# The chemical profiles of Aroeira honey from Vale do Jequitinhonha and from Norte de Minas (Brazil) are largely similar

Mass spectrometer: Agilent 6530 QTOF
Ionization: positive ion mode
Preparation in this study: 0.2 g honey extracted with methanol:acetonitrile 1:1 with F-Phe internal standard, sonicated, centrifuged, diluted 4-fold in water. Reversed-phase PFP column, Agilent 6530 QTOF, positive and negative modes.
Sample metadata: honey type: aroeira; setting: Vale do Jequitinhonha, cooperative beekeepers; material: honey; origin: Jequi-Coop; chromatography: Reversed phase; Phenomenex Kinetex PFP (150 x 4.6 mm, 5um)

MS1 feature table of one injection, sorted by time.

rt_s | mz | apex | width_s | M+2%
203 | 192.067 | 1.9e3 | 2 | -
203 | 158.155 | 1.8e3 | 3 | -
203 | 159.068 | 1.3e3 | 4 | -
203 | 315.156 | 1.3e3 | 12 | -
204 | 152.069 | 1.9e3 | 7 | -
204 | 102.128 | 1.6e3 | 7 | -
204 | 169.007 | 1.3e3 | 7 | -
205 | 275.110 | 1.3e3 | 5 | -
205 | 297.239 | 1.5e3 | 3 | -
205 | 180.973 | 1.4e3 | 7 | -
205 | 179.069 | 1.1e3 | 6 | -
206 | 142.993 | 1.2e3 | 3 | -
206 | 107.050 | 2.0e3 | 11 | -
206 | 279.160 | 1.3e3 | 26 | -
206 | 174.992 | 1.3e3 | 5 | -
207 | 116.071 | 5.3e3 | 7 | -
207 | 134.060 | 3.1e3 | 6 | -
207 | 393.298 | 2.4e3 | 48 | -
207 | 254.997 | 1.7e3 | 13 | -
207 | 143.017 | 1.1e3 | 8 | -
208 | 239.020 | 1.4e3 | 4 | -
208 | 104.010 | 1.4e3 | 3 | -
209 | 414.270 | 2.4e3 | 58 | -
209 | 100.933 | 1.8e3 | 45 | -
209 | 174.969 | 1.2e3 | 10 | -
210 | 141.959 | 1.2e3 | 3 | -
210 | 186.969 | 1.9e3 | 13 | -
210 | 137.964 | 1.4e3 | 15 | -
210 | 149.064 | 1.3e3 | 3 | -
210 | 122.969 | 1.3e3 | 4 | -
210 | 347.100 | 1.2e3 | 5 | -
211 | 102.127 | 1.3e3 | 6 | -
212 | 204.057 | 2.3e3 | 21 | -
212 | 245.065 | 1.6e3 | 6 | -
213 | 110.071 | 1.3e3 | 9 | -
213 | 167.034 | 1.4e3 | 14 | -
214 | 144.980 | 1.1e3 | 12 | -
214 | 219.048 | 1.4e3 | 33 | -
214 | 146.079 | 1.3e3 | 9 | -
215 | 353.306 | 1.4e3 | 2 | -
215 | 216.981 | 1.2e3 | 6 | -
216 | 110.066 | 1.4e3 | 6 | -
217 | 122.097 | 2.9e3 | 3 | -
217 | 125.927 | 1.4e3 | 3 | -
217 | 419.317 | 1.2e3 | 18 | -
217 | 122.967 | 1.5e3 | 14 | -
217 | 127.075 | 1.1e3 | 3 | -
217 | 113.060 | 1.1e3 | 9 | -
218 | 109.945 | 1.7e3 | 4 | -
218 | 126.969 | 1.2e3 | 10 | -
218 | 297.241 | 1.1e3 | 10 | -
218 | 149.059 | 1.9e3 | 8 | -
218 | 329.173 | 1.7e3 | 10 | -
219 | 315.159 | 1.3e3 | 4 | -
219 | 124.992 | 1.2e3 | 19 | -
219 | 130.050 | 2.5e3 | 9 | -
219 | 297.239 | 1.5e3 | 9 | -
219 | 255.266 | 1.2e3 | 4 | -
220 | 137.047 | 2.2e3 | 9 | -
220 | 134.061 | 1.8e3 | 9 | -
220 | 107.050 | 1.6e3 | 5 | -
220 | 234.150 | 1.3e3 | 9 | -
220 | 271.264 | 1.2e3 | 6 | -
220 | 232.133 | 2.5e3 | 45 | -
220 | 303.069 | 1.7e3 | 12 | -
221 | 270.969 | 1.6e3 | 11 | -
221 | 273.187 | 1.2e3 | 7 | -
221 | 180.976 | 1.1e3 | 8 | -
221 | 315.156 | 1.4e3 | 13 | -
222 | 366.110 | 1.3e3 | 2 | -
222 | 170.996 | 2.3e3 | 23 | -
222 | 166.959 | 1.8e3 | 11 | -
222 | 174.993 | 1.1e3 | 11 | -
223 | 140.958 | 1.8e3 | 43 | -
223 | 329.084 | 1.7e3 | 15 | -
223 | 262.132 | 1.1e3 | 6 | -
224 | 441.803 | 1.1e3 | 6 | -
224 | 129.056 | 1.1e3 | 10 | -
225 | 276.144 | 1.3e3 | 3 | -
226 | 270.965 | 1.3e3 | 6 | -
226 | 314.089 | 1.1e3 | 4 | -
227 | 130.991 | 1.2e3 | 6 | -
227 | 329.087 | 1.7e3 | 4 | -
227 | 116.931 | 1.5e3 | 17 | -
228 | 185.041 | 1.2e3 | 5 | -
228 | 116.071 | 3.0e3 | 7 | -
228 | 115.039 | 1.8e3 | 13 | -
228 | 340.129 | 1.4e3 | 14 | -
229 | 254.994 | 1.4e3 | 16 | -
229 | 152.071 | 1.2e3 | 13 | -
229 | 441.298 | 1.4e3 | 46 | -
230 | 109.944 | 1.9e3 | 3 | -
230 | 125.928 | 1.7e3 | 2 | -
230 | 122.966 | 1.7e3 | 6 | -
230 | 124.039 | 1.2e3 | 10 | -
230 | 104.009 | 1.2e3 | 5 | -
230 | 151.030 | 1.1e3 | 2 | -
230 | 122.097 | 4.2e3 | 3 | -
230 | 167.034 | 1.7e3 | 65 | -
230 | 105.034 | 1.2e3 | 10 | -
231 | 121.030 | 3.3e3 | 10 | -
231 | 279.159 | 1.6e3 | 27 | -
231 | 329.173 | 2.0e3 | 9 | -
231 | 111.045 | 1.2e3 | 16 | -
232 | 159.068 | 1.1e3 | 12 | -
232 | 315.156 | 2.1e3 | 6 | -
232 | 152.905 | 1.4e3 | 10 | -
233 | 219.050 | 1.2e3 | 10 | -
233 | 297.240 | 2.0e3 | 13 | -
233 | 133.928 | 1.9e3 | 36 | -
234 | 130.050 | 2.1e3 | 8 | -
234 | 113.035 | 3.1e3 | 10 | -
234 | 180.975 | 1.2e3 | 16 | -
235 | 275.111 | 2.8e3 | 10 | -
235 | 114.948 | 1.5e3 | 12 | -
236 | 128.951 | 3.6e3 | 46 | -
236 | 179.072 | 1.4e3 | 10 | -
236 | 174.992 | 1.1e3 | 6 | -
236 | 216.123 | 1.3e3 | 26 | -
237 | 110.071 | 1.9e3 | 20 | -
237 | 123.117 | 1.2e3 | 3 | -
237 | 186.969 | 1.2e3 | 13 | -
237 | 303.072 | 1.1e3 | 13 | -
237 | 152.985 | 1.1e3 | 8 | -
237 | 158.060 | 1.1e3 | 16 | -
238 | 137.046 | 2.8e3 | 7 | -
238 | 140.986 | 1.3e3 | 36 | -
238 | 142.906 | 1.2e3 | 12 | -
240 | 116.976 | 4.7e3 | 197 | -
240 | 116.933 | 1.3e3 | 13 | -
241 | 216.978 | 1.2e3 | 10 | -
241 | 122.097 | 2.6e3 | 4 | -
241 | 109.945 | 2.0e3 | 3 | -
241 | 234.149 | 1.3e3 | 7 | -
243 | 161.061 | 1.8e3 | 61 | -
243 | 353.303 | 1.4e3 | 18 | -
244 | 166.959 | 1.7e3 | 7 | -
244 | 303.067 | 1.3e3 | 4 | -
244 | 159.067 | 1.2e3 | 14 | -
244 | 271.263 | 1.1e3 | 11 | -
245 | 244.942 | 1.7e3 | 5 | -
245 | 250.085 | 1.2e3 | 6 | -
246 | 152.981 | 1.4e3 | 14 | -
246 | 381.144 | 2.8e3 | 195 | -
246 | 141.959 | 1.2e3 | 15 | -
247 | 130.994 | 1.3e3 | 5 | -
247 | 174.993 | 1.2e3 | 4 | -
248 | 113.035 | 2.9e3 | 7 | -
249 | 273.094 | 1.4e3 | 4 | -
249 | 326.127 | 1.8e3 | 4 | -
249 | 126.971 | 1.3e3 | 5 | -
250 | 275.111 | 2.1e3 | 10 | -
250 | 276.144 | 1.8e3 | 16 | -
250 | 273.097 | 1.8e3 | 8 | -
250 | 303.148 | 1.1e3 | 7 | -
251 | 141.003 | 1.2e3 | 12 | -
251 | 254.993 | 1.1e3 | 8 | -
251 | 106.066 | 5.2e3 | 5 | -
251 | 109.944 | 1.8e3 | 4 | -
251 | 204.057 | 1.3e3 | 20 | -
251 | 113.059 | 1.1e3 | 8 | -
252 | 140.958 | 1.6e3 | 7 | -
252 | 127.074 | 1.2e3 | 9 | -
252 | 337.046 | 1.1e3 | 11 | -
252 | 109.101 | 1.4e3 | 6 | -
252 | 315.158 | 1.3e3 | 31 | -
253 | 156.981 | 3.7e3 | 8 | -
253 | 241.945 | 2.0e3 | 39 | -
253 | 145.049 | 1.1e3 | 7 | -
254 | 232.133 | 2.4e3 | 46 | -
254 | 120.954 | 2.1e3 | 87 | -
255 | 119.035 | 1.1e3 | 6 | -
255 | 110.009 | 1.6e3 | 6 | -
255 | 217.000 | 1.1e3 | 5 | -
257 | 100.933 | 2.2e3 | 25 | -
259 | 138.965 | 3.2e3 | 39 | -
259 | 111.044 | 1.3e3 | 21 | -
260 | 109.945 | 1.9e3 | 5 | -
260 | 350.084 | 1.2e3 | 6 | -
260 | 122.096 | 3.1e3 | 4 | -
260 | 140.957 | 2.1e3 | 4 | -
260 | 122.966 | 1.5e3 | 4 | -
260 | 159.070 | 1.5e3 | 9 | -
260 | 145.046 | 1.1e3 | 4 | -
261 | 109.943 | 1.8e3 | 5 | -
261 | 315.155 | 1.3e3 | 6 | -
261 | 149.062 | 1.7e3 | 5 | -
262 | 254.993 | 1.6e3 | 5 | -
263 | 179.070 | 1.3e3 | 13 | -
264 | 393.297 | 1.9e3 | 26 | -
264 | 127.071 | 1.2e3 | 4 | -
264 | 144.981 | 1.1e3 | 8 | -
264 | 115.038 | 1.1e3 | 5 | -
265 | 273.095 | 2.0e3 | 12 | -
265 | 126.966 | 1.3e3 | 9 | -
266 | 265.022 | 2.0e3 | 2 | -
266 | 141.958 | 1.2e3 | 9 | -
266 | 382.148 | 1.1e3 | 26 | -
267 | 244.944 | 1.4e3 | 4 | -
267 | 152.981 | 1.5e3 | 15 | -
